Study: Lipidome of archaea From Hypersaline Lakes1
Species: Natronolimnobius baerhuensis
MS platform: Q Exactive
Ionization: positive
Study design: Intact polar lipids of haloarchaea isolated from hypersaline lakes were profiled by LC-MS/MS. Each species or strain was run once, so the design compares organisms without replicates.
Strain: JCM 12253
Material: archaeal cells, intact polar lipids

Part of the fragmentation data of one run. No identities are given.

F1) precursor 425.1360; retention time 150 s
mz <- c(59.0500, 117.0912, 159.9958, 210.1843, 318.7917, 336.8037, 363.7885, 381.8010, 383.1613, 425.1360)
intensity <- c(195, 87, 27, 32, 78, 77, 78, 127, 34, 1000)

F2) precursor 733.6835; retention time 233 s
mz <- c(57.0345, 59.0501, 60.0534, 75.0357, 110.8913, 117.0912, 118.0949, 123.9673, 175.1334, 233.1772, 318.7913, 348.9463, 426.7403, 443.8317, 480.7149, 495.7405, 574.7501, 597.6369, 613.6371, 638.4631, 642.6365, 673.6567, 691.7876, 699.3674, 716.5153)
intensity <- c(128, 1000, 132, 53, 63, 771, 133, 57, 288, 68, 74, 59, 63, 90, 86, 66, 94, 86, 135, 87, 92, 154, 78, 60, 101)

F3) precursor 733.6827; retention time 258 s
mz <- c(57.0345, 57.0462, 59.0500, 60.0535, 117.0913, 118.0946, 132.0302, 175.1330, 176.1369, 233.1749, 291.2174, 367.8172, 381.7996, 443.8351, 613.6348, 637.5589, 638.4951, 673.6580, 712.6202, 716.5297)
intensity <- c(108, 39, 1000, 82, 638, 189, 51, 325, 51, 126, 50, 55, 76, 47, 67, 58, 66, 62, 66, 126)

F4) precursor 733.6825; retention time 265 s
mz <- c(57.0343, 59.0500, 60.0533, 115.0753, 117.0913, 118.0947, 150.9851, 175.1331, 176.1358, 233.1749, 234.1789, 291.2169, 369.2989, 514.0200, 541.6599, 613.6444, 638.4587, 661.3085, 673.6531)
intensity <- c(77, 1000, 84, 49, 587, 102, 41, 270, 49, 125, 62, 65, 43, 47, 53, 74, 55, 48, 65)

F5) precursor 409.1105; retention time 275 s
mz <- c(210.9904, 228.9785, 229.0013, 247.0120, 253.0167, 271.0271, 289.0381, 349.0750)
intensity <- c(75, 43, 760, 192, 33, 1000, 97, 161)

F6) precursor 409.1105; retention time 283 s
mz <- c(192.9792, 210.9910, 229.0014, 247.0118, 253.0156, 271.0270, 289.0379, 349.0742)
intensity <- c(47, 63, 834, 214, 33, 1000, 99, 210)

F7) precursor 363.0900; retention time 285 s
mz <- c(91.0547, 132.0025, 137.8450, 210.9909, 229.0013, 243.0169, 244.9957, 247.0115, 261.0279, 271.0268, 273.0415, 289.0371, 299.8517, 363.0865)
intensity <- c(1000, 26, 26, 69, 565, 750, 75, 178, 187, 156, 144, 34, 30, 42)

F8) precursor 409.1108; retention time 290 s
mz <- c(192.9798, 210.9909, 229.0015, 247.0121, 253.0157, 271.0271, 289.0377, 349.0741)
intensity <- c(53, 66, 912, 251, 43, 1000, 122, 226)

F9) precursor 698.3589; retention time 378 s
mz <- c(55.0087, 61.9192, 62.0609, 274.3112, 396.9322, 400.3279, 428.1164, 443.5281, 446.9711, 599.2501, 637.9917)
intensity <- c(63, 68, 1000, 70, 75, 65, 79, 82, 75, 70, 83)

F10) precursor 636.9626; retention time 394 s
mz <- c(57.0707, 59.0501, 117.0548, 117.0915, 147.1168, 239.0463, 337.0240, 393.0857, 469.1156, 525.1808, 581.2435)
intensity <- c(55, 75, 35, 25, 31, 27, 115, 153, 57, 330, 1000)

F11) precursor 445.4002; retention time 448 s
mz <- c(62.0609, 63.0665, 70.9017, 338.3415, 359.0296, 373.9604, 413.3834, 433.6872)
intensity <- c(684, 65, 69, 1000, 218, 72, 76, 68)

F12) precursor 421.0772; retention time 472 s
mz <- c(130.1736, 159.8826, 247.8429, 268.9787, 315.0101, 329.0147, 343.0313, 347.0257, 421.0771)
intensity <- c(44, 44, 47, 115, 57, 96, 183, 82, 1000)

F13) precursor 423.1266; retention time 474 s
mz <- c(63.9683, 134.0288, 229.0030, 271.0271, 293.8855, 313.0548, 345.0789, 423.1266)
intensity <- c(32, 33, 46, 84, 37, 44, 388, 1000)

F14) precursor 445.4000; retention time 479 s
mz <- c(59.0501, 62.0610, 77.9021, 287.7991, 338.3420, 428.2797)
intensity <- c(64, 767, 65, 88, 1000, 182)

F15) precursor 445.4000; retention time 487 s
mz <- c(59.0501, 62.0609, 69.0706, 152.0515, 160.9992, 168.0057, 248.9693, 321.3129, 338.3422, 419.3264, 428.2784, 431.7059)
intensity <- c(182, 871, 76, 61, 62, 62, 73, 98, 1000, 75, 112, 66)

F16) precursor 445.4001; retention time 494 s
mz <- c(59.0500, 62.0609, 73.0474, 91.0583, 117.0915, 167.0552, 176.0711, 205.8249, 218.7989, 279.1805, 338.3419, 359.0304, 429.0871)
intensity <- c(252, 763, 124, 123, 93, 112, 55, 49, 79, 54, 1000, 288, 95)

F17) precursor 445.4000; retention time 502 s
mz <- c(57.0344, 59.0499, 62.0609, 69.0707, 73.0476, 91.0579, 112.8577, 121.1006, 167.0555, 192.7719, 225.0444, 240.0033, 247.2214, 321.3148, 338.3418, 341.0178, 359.0289, 360.0309, 429.0881, 443.1404)
intensity <- c(59, 162, 691, 43, 67, 130, 42, 52, 114, 52, 61, 43, 58, 102, 1000, 72, 569, 71, 232, 63)

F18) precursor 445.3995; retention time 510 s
mz <- c(59.0186, 59.0498, 62.0609, 96.9066, 321.3148, 338.3416, 359.0277)
intensity <- c(45, 90, 752, 51, 175, 1000, 63)

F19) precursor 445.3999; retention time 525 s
mz <- c(59.0495, 62.0609, 98.0801, 118.8722, 261.7697, 321.3138, 338.3412, 384.3472)
intensity <- c(43, 873, 47, 50, 48, 117, 1000, 61)

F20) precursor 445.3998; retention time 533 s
mz <- c(51.8996, 62.0609, 64.0573, 86.8883, 104.9023, 110.9654, 165.1228, 274.3163, 297.0427, 301.7565, 303.3029, 321.3160, 338.3420)
intensity <- c(38, 703, 50, 48, 43, 44, 48, 44, 48, 46, 59, 115, 1000)

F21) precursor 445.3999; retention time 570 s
mz <- c(62.0610, 97.1022, 105.8750, 303.3047, 321.3156, 338.3417)
intensity <- c(792, 42, 36, 60, 107, 1000)

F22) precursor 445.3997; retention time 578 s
mz <- c(62.0609, 63.9038, 67.0726, 68.0311, 229.9231, 282.2778, 293.7731, 302.2713, 303.3038, 321.3161, 338.3414, 359.0293, 429.0884)
intensity <- c(589, 30, 39, 38, 42, 41, 43, 51, 51, 95, 1000, 133, 45)

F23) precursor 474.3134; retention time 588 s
mz <- c(57.0708, 62.0021, 128.0130, 129.0614, 142.9388, 202.0780, 306.1250, 357.4391, 362.1878, 411.2512, 418.2502, 432.0509, 474.3135)
intensity <- c(22, 27, 32, 33, 40, 38, 124, 35, 1000, 34, 763, 37, 473)

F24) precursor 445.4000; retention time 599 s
mz <- c(51.9719, 62.0609, 103.0994, 111.1175, 295.1643, 303.3027, 320.1972, 321.3147, 338.3412)
intensity <- c(28, 625, 29, 43, 36, 44, 35, 101, 1000)

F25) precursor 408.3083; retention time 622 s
mz <- c(81.0191, 94.0268, 95.0348, 108.0421, 108.1278, 109.0500, 122.0573, 123.0662, 136.0733, 137.0811, 150.0894, 151.0962, 164.1043, 165.1120, 178.1203, 192.1352, 206.1512, 220.1669, 221.1749, 222.1821, 236.1617, 248.1619, 250.1777, 266.1724, 362.3006, 406.2927)
intensity <- c(873, 203, 26, 54, 20, 22, 27, 24, 60, 40, 96, 38, 86, 25, 93, 68, 72, 40, 622, 29, 62, 59, 1000, 315, 66, 112)

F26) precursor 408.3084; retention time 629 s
mz <- c(59.9784, 81.0192, 94.0269, 109.0503, 122.0577, 136.0732, 150.0886, 164.1048, 178.1207, 192.1360, 197.0276, 206.1510, 220.1673, 221.1749, 236.1618, 248.1618, 250.1777, 266.1721, 387.6806, 406.2934)
intensity <- c(35, 886, 237, 41, 68, 67, 147, 129, 111, 106, 40, 109, 65, 738, 58, 104, 1000, 379, 40, 95)

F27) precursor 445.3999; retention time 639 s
mz <- c(62.0609, 93.0703, 159.1169, 196.9465, 231.2272, 286.1635, 321.3138, 338.3415)
intensity <- c(703, 65, 51, 43, 54, 41, 104, 1000)

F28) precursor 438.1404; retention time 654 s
mz <- c(81.0704, 131.9564, 266.9987, 283.0303, 285.0088, 301.0411, 325.8143, 325.9500, 327.0360, 343.0657, 345.0463, 361.0784, 379.8067)
intensity <- c(28, 21, 84, 1000, 144, 761, 22, 26, 30, 40, 54, 141, 32)

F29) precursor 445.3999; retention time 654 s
mz <- c(60.0816, 62.0609, 70.9687, 131.9251, 160.8985, 177.1140, 303.3049, 321.3158, 325.6898, 338.3417, 342.6689, 443.5077)
intensity <- c(66, 586, 30, 33, 29, 34, 40, 104, 33, 1000, 32, 42)

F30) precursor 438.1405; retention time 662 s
mz <- c(70.9109, 110.9279, 131.9555, 200.2578, 266.9988, 283.0303, 285.0092, 301.0410, 325.6788, 327.0310, 334.8076, 343.0604, 361.0761, 379.8070)
intensity <- c(27, 38, 34, 32, 44, 1000, 142, 697, 36, 38, 63, 30, 133, 40)

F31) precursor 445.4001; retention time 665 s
mz <- c(58.0570, 60.0817, 62.0609, 69.9679, 81.0705, 83.0861, 97.1016, 110.9303, 118.8534, 132.0262, 197.1924, 251.7838, 303.3047, 321.3156, 326.0324, 338.3417, 384.3477, 413.1582)
intensity <- c(24, 39, 760, 25, 35, 53, 44, 35, 29, 31, 38, 27, 50, 113, 33, 1000, 43, 30)

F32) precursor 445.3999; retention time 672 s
mz <- c(62.0609, 81.8890, 95.0863, 97.1017, 132.0071, 159.0839, 237.7661, 250.2455, 313.9571, 321.3140, 329.8398, 338.3021, 338.3418, 390.0724)
intensity <- c(738, 27, 46, 26, 36, 29, 31, 29, 31, 100, 28, 61, 1000, 29)

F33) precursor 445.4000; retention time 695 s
mz <- c(57.0708, 62.0609, 69.0706, 70.9333, 83.0864, 95.0860, 102.1342, 107.0857, 109.1017, 119.0861, 135.1169, 149.1313, 303.3039, 319.2114, 321.3140, 325.9311, 338.3416, 384.3475)
intensity <- c(21, 598, 43, 22, 23, 35, 21, 33, 34, 22, 27, 25, 29, 23, 115, 28, 1000, 29)

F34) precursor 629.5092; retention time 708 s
mz <- c(59.0500, 75.9621, 81.0706, 95.0860, 105.0703, 107.0860, 109.1017, 119.0855, 121.0265, 121.1015, 123.1170, 132.1149, 137.1329, 151.1472, 169.1019, 177.1641, 193.1414, 233.1320, 245.2249, 247.1491, 273.1634, 281.9813, 347.8343, 387.2023, 441.7939, 629.5090)
intensity <- c(76, 48, 60, 147, 58, 79, 128, 166, 53, 65, 73, 51, 61, 54, 82, 65, 53, 106, 61, 73, 74, 52, 59, 67, 61, 1000)

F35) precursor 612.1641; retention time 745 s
mz <- c(58.0161, 71.0719, 74.9667, 197.0668, 218.9559, 223.0634, 225.0428, 281.0534, 287.0899, 297.0821, 299.0618, 316.8272, 325.8973, 355.0702, 373.0803)
intensity <- c(22, 21, 24, 27, 23, 466, 62, 114, 27, 442, 1000, 25, 29, 625, 67)

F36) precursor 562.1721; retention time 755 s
mz <- c(70.9938, 122.8325, 123.9762, 140.8799, 268.9782, 286.9888, 304.9993, 329.0145, 347.0257, 365.0373, 389.0507, 407.0617, 439.5202, 469.0765, 482.8365, 533.0009)
intensity <- c(28, 23, 27, 24, 1000, 499, 300, 999, 779, 48, 343, 860, 25, 25, 23, 24)

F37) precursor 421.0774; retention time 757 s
mz <- c(61.9380, 84.1051, 110.8555, 197.1680, 268.9782, 301.0043, 329.0154, 343.0291, 347.0249, 361.0418, 389.0517, 407.0624, 421.0772)
intensity <- c(19, 22, 23, 25, 70, 33, 116, 145, 59, 27, 37, 57, 1000)

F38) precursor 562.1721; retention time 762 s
mz <- c(178.1957, 197.0434, 268.9782, 286.9890, 305.0000, 325.8686, 329.0145, 330.9910, 347.0256, 365.0366, 389.0507, 407.0618, 442.1289)
intensity <- c(23, 21, 1000, 562, 322, 36, 884, 29, 686, 39, 365, 847, 27)

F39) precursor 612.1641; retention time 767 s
mz <- c(70.9685, 73.0477, 91.0581, 94.9100, 110.9103, 223.0635, 225.0428, 244.1109, 281.0517, 285.0104, 297.0825, 299.0616, 325.8205, 354.0908, 355.0698, 371.1018, 373.0813, 443.2943)
intensity <- c(41, 97, 50, 47, 44, 657, 120, 41, 115, 116, 462, 1000, 57, 38, 998, 182, 99, 53)

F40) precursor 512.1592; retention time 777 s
mz <- c(73.0476, 75.0268, 91.0577, 93.0372, 135.0624, 153.0733, 162.9240, 278.8693, 285.0104, 347.0234, 357.0493, 379.8041, 406.7872, 417.0853, 424.8012, 443.4645, 469.8039, 487.8134)
intensity <- c(24, 521, 48, 496, 41, 184, 20, 22, 136, 22, 66, 33, 25, 1000, 63, 21, 25, 33)

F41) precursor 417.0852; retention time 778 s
mz <- c(73.0475, 75.0268, 91.0581, 93.0372, 135.0616, 153.0731, 268.9791, 285.0096, 347.0253, 357.0486, 417.0853)
intensity <- c(44, 879, 69, 1000, 59, 346, 64, 173, 24, 73, 922)

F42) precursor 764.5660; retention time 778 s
mz <- c(57.0344, 59.0501, 115.0759, 322.0551, 608.4743, 612.4741, 638.0788, 657.4711, 658.4901, 712.7633, 712.8821, 718.5984, 764.5660)
intensity <- c(101, 157, 85, 61, 69, 74, 59, 68, 111, 70, 92, 74, 1000)

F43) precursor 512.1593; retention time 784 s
mz <- c(75.0268, 91.0581, 93.0372, 135.0629, 153.0731, 285.0095, 286.9891, 329.0169, 357.0482, 417.0854, 424.8027, 487.8141)
intensity <- c(604, 30, 474, 52, 187, 94, 22, 22, 72, 1000, 50, 28)

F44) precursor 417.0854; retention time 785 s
mz <- c(73.0474, 75.0268, 91.0579, 93.0371, 111.0476, 135.0619, 153.0731, 268.9789, 285.0094, 286.9895, 329.0149, 357.0502, 417.0853)
intensity <- c(42, 813, 56, 1000, 21, 54, 333, 51, 179, 22, 22, 76, 932)

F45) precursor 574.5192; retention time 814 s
mz <- c(59.0500, 65.0649, 75.0268, 77.0059, 93.0370, 95.0163, 153.0729, 155.0535, 215.0891, 224.8250, 268.9802, 283.3189, 288.8915, 301.2218, 319.0156, 329.0094, 401.0525, 479.1024, 480.1034, 495.2996)
intensity <- c(125, 58, 637, 96, 464, 171, 249, 73, 560, 66, 101, 63, 60, 73, 63, 81, 115, 1000, 229, 68)

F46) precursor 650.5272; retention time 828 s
mz <- c(53.9419, 69.0949, 73.0386, 73.0658, 102.9233, 159.0207, 160.0113, 163.1716, 185.9485, 215.0834, 271.1457, 312.3271, 313.3291, 325.6966, 338.3415, 339.3452, 364.9468, 365.7418, 638.3478, 650.5264)
intensity <- c(57, 62, 61, 80, 72, 173, 78, 67, 74, 1000, 579, 431, 447, 76, 332, 338, 85, 74, 94, 172)

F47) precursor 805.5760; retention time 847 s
mz <- c(70.9483, 304.1820, 324.0486, 325.7986, 363.2682, 439.0069, 509.3419, 510.3427, 528.5218, 551.3882, 565.4022, 566.4127, 569.4017, 584.4216, 638.2780, 712.8866, 787.5612, 805.5785)
intensity <- c(58, 146, 68, 72, 84, 69, 533, 81, 70, 92, 441, 380, 93, 278, 78, 101, 205, 1000)

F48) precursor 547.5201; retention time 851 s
mz <- c(210.1851, 227.2117, 530.4918, 547.5200)
intensity <- c(1000, 387, 108, 324)

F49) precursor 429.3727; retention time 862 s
mz <- c(69.0706, 71.0862, 73.0474, 81.0705, 83.0859, 91.0579, 95.0860, 121.1012, 123.1163, 135.1165, 149.0446, 159.1177, 163.1109, 167.0552, 173.1327, 175.1115, 225.0421, 253.1949, 324.9873, 338.3417, 341.0158, 342.9954, 359.0284, 360.0284, 393.3517, 411.3608, 429.3726)
intensity <- c(15, 9, 75, 22, 8, 103, 14, 8, 10, 8, 28, 8, 8, 81, 8, 19, 19, 8, 13, 22, 38, 8, 367, 39, 21, 54, 1000)

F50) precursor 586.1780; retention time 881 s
mz <- c(73.0476, 73.0657, 75.0268, 79.8759, 91.0579, 93.0371, 110.9627, 121.8669, 135.0623, 149.0446, 153.0731, 167.0552, 177.0739, 197.0814, 197.1331, 197.1501, 325.8148, 341.0181, 342.9981, 351.8121, 359.0285, 361.0075, 421.0446, 431.0704, 491.1043)
intensity <- c(51, 69, 429, 22, 49, 476, 25, 25, 37, 29, 198, 70, 24, 26, 25, 28, 27, 77, 121, 27, 1000, 62, 48, 34, 561)

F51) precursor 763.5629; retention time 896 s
mz <- c(59.0501, 70.9683, 110.8700, 125.0123, 275.0449, 286.9273, 443.5017, 443.7137, 456.0073, 628.1845, 645.0620, 657.4848, 668.3211, 763.5633)
intensity <- c(221, 66, 89, 66, 71, 79, 97, 82, 74, 78, 78, 79, 84, 1000)
